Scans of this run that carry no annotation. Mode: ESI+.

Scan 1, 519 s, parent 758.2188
758.2194  999, 741.1983  6, 503.1059  156, 475.0038  7, 429.0878  95, 415.0370  60, 359.0272  17, 355.0685  66, 341.0167  71, 326.9663  14, 299.0613  36, 295.1041  9, 281.0509  148, 267.0013  6, 225.0426  8, 221.0840  33, 207.0320  11, 149.0450  10, 147.0651  12

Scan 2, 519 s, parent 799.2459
799.2457  999, 605.0770  51, 587.0607  6, 411.0469  144, 393.0345  8, 217.0174  94, 59.0631  110

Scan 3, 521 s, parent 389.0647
389.0661  52, 371.0542  176, 195.0360  999, 116.9680  316

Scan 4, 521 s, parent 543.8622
543.8596  595, 537.4178  94, 537.3963  186, 367.1945  999

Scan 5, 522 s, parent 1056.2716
1056.2717  999, 997.7789  9, 872.7046  7, 519.1432  20, 519.1202  8, 503.1015  11, 445.1183  126, 429.0861  79, 371.1004  159, 359.0280  19, 355.0702  139, 341.0188  34, 299.0589  9, 297.0884  21, 281.0515  19, 266.9933  9

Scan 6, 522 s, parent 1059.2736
1059.2695  924, 1000.7607  999, 447.1143  50, 445.1220  45, 373.1027  41, 372.1010  47, 371.1011  56, 355.0715  51, 184.0742  64

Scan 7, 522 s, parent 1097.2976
1097.2867  999, 1038.7017  169, 1037.6908  868, 914.7040  99, 913.6982  913, 891.7220  56

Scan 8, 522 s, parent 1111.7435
1097.7456  119, 1096.7594  326, 1089.7629  95, 1072.7352  71, 1071.7559  142, 1070.7494  747, 1053.7750  999, 1053.7281  51, 1052.8065  47, 1052.7797  94, 1047.7388  93, 1037.6627  46, 1011.6326  92, 993.7813  68, 992.7694  189, 970.8071  67, 928.6321  88, 913.7206  211, 913.6805  203, 804.5670  82, 776.5428  60, 776.5192  221, 764.5452  80, 761.5469  352, 761.5173  876, 760.5257  497, 702.4406  76, 701.4790  191, 701.4270  57, 680.4247  176, 680.3912  63, 679.3924  188, 651.5276  74, 623.5125  483, 461.2598  289, 460.2679  93

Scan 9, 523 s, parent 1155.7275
1155.7258  999, 1111.8514  10, 1111.7441  69, 1105.6929  8, 1097.7715  128, 1096.7753  17, 1073.7809  24, 1073.7355  10, 1071.7327  9, 1070.7498  206, 1038.6997  28, 1011.6954  21, 1011.6589  16, 887.6765  21, 761.5258  14, 760.5295  18, 679.4051  10

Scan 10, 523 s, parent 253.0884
253.0908  108, 195.0365  999, 134.9796  63, 116.9683  674, 59.0634  414

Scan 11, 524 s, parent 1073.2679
1073.2780  466, 1071.7523  717, 1070.7415  904, 1068.7490  45, 1054.9202  56, 1049.7603  658, 1048.7770  999, 1047.7665  52, 1047.7540  78, 1046.7614  89, 1037.6865  170, 1014.7450  66, 1013.6871  486, 1012.6837  230, 1000.7900  71, 1000.7631  105, 914.7110  76, 913.7057  121, 892.7086  62, 889.6949  503, 888.7029  72, 184.0722  143

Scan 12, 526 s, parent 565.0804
371.0523  999, 353.0450  41, 329.0053  187, 310.9965  63, 195.0354  215

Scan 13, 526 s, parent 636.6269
636.6182  228, 618.6129  999, 618.0049  43, 600.6047  165, 588.6055  108, 442.4476  43, 282.2755  42, 264.2681  392, 252.2670  68, 250.2496  87

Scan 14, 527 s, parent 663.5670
663.5620  999, 607.4011  86, 607.3788  157, 603.4559  23, 581.4799  130, 551.3303  358, 495.2622  368, 439.2029  100, 383.1335  19, 179.0826  19, 123.1208  16, 59.0627  85

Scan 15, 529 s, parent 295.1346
237.0826  872, 195.0349  999, 134.9782  69, 116.9681  484

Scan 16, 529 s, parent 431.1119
431.1115  84, 237.0824  999, 195.0356  580, 116.9668  158

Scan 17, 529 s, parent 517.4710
517.4721  999, 515.8236  19, 508.9567  5, 480.9241  45, 480.4204  9, 480.4030  8, 473.0199  8, 444.3792  13, 411.3593  10, 397.2560  16, 381.1718  9, 323.2267  15, 303.0381  8, 217.0204  22, 195.0289  7, 166.0869  6, 123.1176  71, 81.0763  9, 58.0681  5

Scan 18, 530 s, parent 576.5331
576.5301  964, 559.5048  85, 559.3906  65, 503.4456  999, 447.3810  623, 205.1272  77, 195.0442  49, 167.0708  277, 163.1103  187, 149.0599  358, 107.0487  181

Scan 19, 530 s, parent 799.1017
799.0956  195, 605.0727  301, 411.0437  999, 217.0174  477

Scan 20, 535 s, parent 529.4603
529.4592  999, 487.4504  147, 473.3895  18, 469.0757  34, 451.0664  11, 448.9931  15, 427.1463  11, 417.3325  39, 409.0335  11, 405.3853  10, 335.2205  29, 335.1214  198, 277.1764  20, 259.1695  38, 253.0842  11, 237.0806  11, 235.1702  103, 233.1890  29, 221.1162  22, 219.1725  73, 217.1728  18, 217.1562  24, 217.0195  71, 205.1239  9, 203.1099  33, 199.1474  20, 195.0386  19, 179.1066  11, 165.0523  15, 163.1127  9, 161.0931  28, 147.0420  21

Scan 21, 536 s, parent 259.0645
259.0648  999, 239.0027  79, 218.0225  230, 217.0192  171, 180.9841  87, 180.9747  82, 158.0162  48, 157.9760  59, 156.9583  12, 123.1202  11, 114.9119  11, 98.9782  35, 98.9604  15, 95.0869  10

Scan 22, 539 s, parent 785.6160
785.6109  999, 726.5139  26, 688.5195  13, 533.3488  9, 533.3267  6, 531.9886  23, 511.4657  11, 217.0192  18, 195.0364  11, 184.0680  33, 59.0642  70

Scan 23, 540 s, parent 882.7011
882.7067  999, 847.7428  9, 822.4046  9, 795.4713  8, 697.5220  145, 697.4969  82, 688.6697  211, 687.6902  66, 59.0620  59

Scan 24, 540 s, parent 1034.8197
1034.8125  192, 976.7675  999, 184.0733  44

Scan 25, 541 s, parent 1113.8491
1113.8512  673, 804.5432  53, 776.5784  54, 776.5191  853, 764.5138  132, 623.4985  999

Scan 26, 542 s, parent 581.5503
581.5464  999, 564.5789  309, 563.5667  132, 387.2403  36, 325.3030  134, 283.2630  156, 255.2384  89, 217.0163  27, 195.0356  207, 193.0587  129, 59.0615  29, 57.0720  28

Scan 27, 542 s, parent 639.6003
639.5987  999, 604.5443  104, 604.5215  42, 587.2789  41, 549.5282  40, 445.2922  54, 445.2460  90, 401.1987  34, 277.1761  42, 59.0637  209

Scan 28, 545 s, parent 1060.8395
1060.8370  242, 1002.7840  999

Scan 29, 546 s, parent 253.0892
253.0881  107, 195.0359  999, 134.9787  71, 116.9683  762, 59.0630  418

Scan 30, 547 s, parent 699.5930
699.5966  999, 682.6189  23, 682.5488  45, 641.5984  22, 626.5872  54, 626.5677  33, 601.5333  53, 601.5135  141, 601.4882  58, 579.5417  110, 579.5197  115, 560.5594  31, 560.5302  21, 472.4196  42, 429.3318  27, 429.3023  53, 425.3364  36, 357.2762  66, 217.0203  6, 195.0355  12, 123.1264  10, 105.0021  40, 85.1000  16, 83.0868  12, 59.0637  17

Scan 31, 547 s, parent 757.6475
757.6482  999, 699.5057  14, 698.4882  18, 612.8990  17, 574.4968  25, 531.9885  8, 222.1019  16, 217.0182  5, 59.0785  12, 59.0634  81

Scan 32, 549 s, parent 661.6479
661.6486  163, 626.6108  999, 360.3521  78, 346.3418  67

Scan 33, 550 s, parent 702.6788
685.4781  401, 629.5976  999, 629.5776  154, 503.3038  275, 417.3402  250, 371.1087  354, 365.3444  117, 364.3537  175, 336.3239  168, 59.0619  298

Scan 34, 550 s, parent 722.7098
722.7075  999, 705.5800  198, 705.4979  50, 705.4716  35, 704.7233  12, 704.6926  120, 704.6625  33, 687.3898  28, 649.5090  45, 640.3661  20, 607.5712  53, 603.5455  33, 603.5316  26, 581.5464  14, 537.3940  19, 531.4781  12, 505.4228  36, 501.3499  24, 479.3998  76, 465.3938  23, 452.2181  43, 451.3964  17, 451.3662  45, 451.2187  17, 449.3897  17, 435.2703  17, 423.3462  74, 397.2783  27, 354.3188  15, 298.2759  18, 280.2579  21, 250.2470  17, 60.0646  25, 59.0631  201

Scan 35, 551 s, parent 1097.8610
1097.8607  999, 1066.9611  29, 1050.8964  32, 1050.7814  41, 903.7691  25, 760.5280  551, 759.5177  81, 748.5178  59, 607.5076  128, 520.2763  57, 385.2703  27, 376.2615  29

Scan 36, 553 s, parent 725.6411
725.6353  999, 531.4855  26, 59.0628  640

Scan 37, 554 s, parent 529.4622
529.4608  999, 487.4487  81, 487.0650  17, 473.3953  31, 469.1092  17, 469.0587  13, 448.9900  25, 417.3471  24, 335.2167  24, 335.1819  7, 335.1249  148, 259.1689  39, 240.0954  6, 238.9967  6, 235.1709  100, 233.1863  7, 219.1768  73, 217.0197  27, 203.1350  11, 203.1085  17, 195.0306  18, 165.0523  17, 161.0950  15, 147.0404  13, 57.0722  12

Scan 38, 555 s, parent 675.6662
675.6620  171, 640.6257  999, 360.3515  754

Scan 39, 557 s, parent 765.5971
765.5950  674, 703.6078  445, 683.6323  372, 682.6177  48, 680.6182  999, 624.5045  76, 580.5436  72, 344.2596  55, 343.2585  65

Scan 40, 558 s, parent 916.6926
916.6880  999, 881.7418  85, 856.5659  49, 851.4984  51, 839.4948  63, 812.5967  52, 680.6196  560, 647.5023  39, 259.0647  895

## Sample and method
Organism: Mus musculus
Health: control
Genotype: db/m control
Material: Retina
Method: positive ion mode
Data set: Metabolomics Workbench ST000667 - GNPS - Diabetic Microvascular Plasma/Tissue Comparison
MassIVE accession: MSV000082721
